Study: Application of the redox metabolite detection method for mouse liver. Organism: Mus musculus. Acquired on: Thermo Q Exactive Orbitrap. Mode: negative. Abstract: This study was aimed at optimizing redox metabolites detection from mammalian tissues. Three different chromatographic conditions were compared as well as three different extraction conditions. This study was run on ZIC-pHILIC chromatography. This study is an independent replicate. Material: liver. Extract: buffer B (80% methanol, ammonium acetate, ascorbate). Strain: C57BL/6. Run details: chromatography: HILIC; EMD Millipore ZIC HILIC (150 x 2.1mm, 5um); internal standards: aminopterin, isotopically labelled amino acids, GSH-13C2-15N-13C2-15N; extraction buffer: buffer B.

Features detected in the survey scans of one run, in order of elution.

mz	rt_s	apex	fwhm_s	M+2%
308.099	514	1.3e5	15	-
96.977	514	1.2e5	12	-
280.029	514	3.8e4	12	-
299.036	514	3.7e4	15	-
169.098	514	3.0e4	11	-
153.092	514	2.9e4	75	-
279.008	514	2.3e4	6	-
251.165	514	2.3e4	3	-
180.989	514	2.3e4	8	-
107.934	514	2.2e4	12	-
238.128	514	2.1e4	9	-
141.980	515	4.3e4	20	-
154.015	515	4.2e4	5	-
174.956	515	4.0e4	17	-
262.153	515	3.8e4	9	-
125.900	515	3.8e4	8	-
228.999	515	3.4e4	3	-
337.205	515	3.1e4	4	-
251.009	515	3.1e4	11	-
339.075	515	3.0e4	17	-
100.040	515	2.6e4	17	-
149.009	515	2.3e4	8	-
272.990	515	2.0e4	9	-
195.035	517	9.7e4	13	-
135.045	517	5.1e4	35	-
185.118	517	3.7e4	53	-
159.066	517	3.5e4	42	-
195.083	517	3.4e4	9	-
133.014	517	3.2e4	14	-
116.035	517	3.2e4	23	-
119.054	517	3.2e4	16	-
165.997	517	2.9e4	32	-
287.010	517	2.8e4	6	-
123.045	517	2.3e4	6	-
93.019	517	2.3e4	27	-
233.191	517	2.3e4	3	-
435.074	517	2.2e4	5	-
93.019	517	2.2e4	7	-
343.050	517	2.0e4	4	-
277.042	517	1.9e4	6	-
344.979	517	1.9e4	15	-
391.110	518	2.1e4	11	-
153.017	518	1.4e5	30	-
413.092	518	1.3e5	9	-
111.009	518	7.8e4	9	-
159.030	518	5.3e4	18	-
257.026	518	4.7e4	6	-
218.950	518	4.6e4	18	-
146.961	518	3.9e4	27	-
417.071	518	3.6e4	11	-
377.003	518	3.2e4	4	-
563.165	518	3.0e4	12	-
131.071	518	3.0e4	14	-
439.149	518	2.5e4	12	-
273.072	518	2.5e4	9	-
118.966	518	2.4e4	20	-
298.048	518	2.4e4	4	-
331.000	518	2.4e4	20	-
244.985	518	2.4e4	6	-
405.083	518	2.4e4	9	-
323.089	518	2.3e4	4	-
96.009	518	2.2e4	10	-
239.035	518	1.9e4	6	-
427.127	518	1.8e4	15	-
99.009	520	1.0e5	7	-
399.095	520	7.4e4	9	-
155.072	520	4.4e4	30	-
105.936	520	3.9e4	32	-
141.019	520	3.3e4	28	-
261.059	520	3.2e4	10	-
221.118	520	3.1e4	6	-
254.698	520	3.0e4	6	-
159.103	520	2.6e4	7	-
233.007	520	2.4e4	6	-
249.171	520	2.4e4	4	-
163.040	520	2.3e4	6	-
265.164	520	2.2e4	7	-
347.103	520	2.0e4	6	-
325.084	520	1.9e4	21	-
141.017	521	1.2e5	33	-
123.061	521	7.9e4	13	-
83.014	521	7.7e4	10	-
191.067	521	6.1e4	19	-
185.020	521	5.4e4	18	-
298.029	521	4.6e4	15	-
247.063	521	4.6e4	18	-
137.036	521	4.1e4	6	-
289.054	521	4.1e4	14	-
372.103	521	4.1e4	10	-
353.090	521	3.8e4	9	-
666.124	521	3.8e4	13	-
479.088	521	3.7e4	7	-
74.025	521	2.8e4	13	-
398.099	521	2.8e4	7	-
114.020	521	2.5e4	7	-
139.077	521	2.1e4	9	-
244.991	521	2.0e4	4	-
385.105	522	7.2e4	9	-
279.053	522	4.1e4	3	-
96.977	523	1.1e5	13	-
127.076	523	4.5e4	48	-
201.038	523	3.7e4	15	-
169.123	523	3.4e4	10	-
75.045	523	3.0e4	10	-
381.102	523	3.0e4	4	-
464.096	523	2.8e4	10	-
453.092	523	2.8e4	10	-
306.088	523	2.7e4	10	-
238.128	523	2.3e4	7	-
283.256	523	2.2e4	6	-
236.096	523	2.1e4	4	-
251.096	523	2.0e4	10	-
93.018	523	1.9e4	7	-
686.104	524	1.2e5	12	4
307.084	524	1.0e5	21	-
143.556	524	7.4e4	12	-
195.021	524	5.8e4	6	-
375.115	524	5.5e4	13	-
225.186	524	2.7e4	4	-
233.191	524	2.5e4	7	-
117.056	524	2.4e4	9	-
354.066	524	2.1e4	6	-
142.997	524	2.1e4	7	-
365.052	526	5.4e4	12	-
299.118	526	4.1e4	5	-
303.125	526	3.6e4	13	-
93.001	526	3.5e4	19	-
273.073	526	2.3e4	4	-
270.003	526	1.9e4	9	-
464.991	526	1.9e4	4	-
421.587	527	5.6e4	6	-
282.034	527	1.1e5	15	-
155.059	527	1.0e5	9	-
401.076	527	9.4e4	5	-
137.036	527	8.1e4	7	-
473.240	527	7.1e4	6	-
310.115	527	6.5e4	9	-
332.084	527	6.0e4	12	-
248.065	527	5.6e4	9	-
205.052	527	5.5e4	33	-
125.001	527	5.2e4	12	-
340.204	527	5.2e4	13	-
113.036	527	4.9e4	18	-
305.064	527	4.7e4	10	-
331.114	527	4.6e4	7	-
462.097	527	4.5e4	6	-
195.071	527	4.4e4	9	-
261.059	527	4.2e4	7	-
112.040	527	3.5e4	10	-
282.008	527	3.4e4	10	-
241.145	527	3.3e4	19	-
242.221	527	3.2e4	24	-
229.988	527	3.0e4	7	-
343.137	527	2.9e4	9	-
109.041	527	2.9e4	6	-
277.033	527	2.6e4	10	-
395.013	527	2.5e4	18	-
454.241	527	2.3e4	6	-
293.143	527	2.1e4	9	-
425.258	527	2.1e4	4	-
269.212	527	2.1e4	4	-
342.133	527	2.0e4	9	-
270.047	527	2.0e4	6	-
326.188	528	7.4e4	34	-
463.093	529	1.1e5	18	-
181.029	529	1.0e5	15	-
417.188	529	7.5e4	19	-
227.993	529	5.6e4	13	-
102.028	529	5.2e4	24	-
224.083	529	5.0e4	3	-
258.047	529	4.4e4	12	-
110.072	529	4.1e4	12	-
92.022	529	3.9e4	421	-
269.088	529	3.5e4	13	-
505.248	529	3.3e4	9	-
360.011	529	2.9e4	9	-
170.082	529	2.9e4	9	-
116.929	529	2.7e4	7	-
114.936	529	2.7e4	6	-
244.032	529	2.4e4	10	-
149.061	529	2.3e4	16	-
201.113	529	2.3e4	6	-
174.956	529	2.3e4	7	-
299.099	529	2.3e4	4	-
239.035	529	1.9e4	9	-
422.089	529	1.9e4	6	-
312.172	530	5.0e4	16	-
266.151	530	4.4e4	36	-
514.285	530	2.2e4	4	-
278.056	530	1.2e5	4	-
137.967	530	8.1e4	6	-
393.542	530	8.0e4	8	-
249.042	530	6.3e4	3	-
196.011	530	6.0e4	25	-
293.069	530	5.3e4	12	-
97.030	530	5.1e4	30	-
472.582	530	4.2e4	6	-
353.200	530	3.7e4	9	-
145.014	530	3.6e4	12	-
170.997	530	3.4e4	9	-
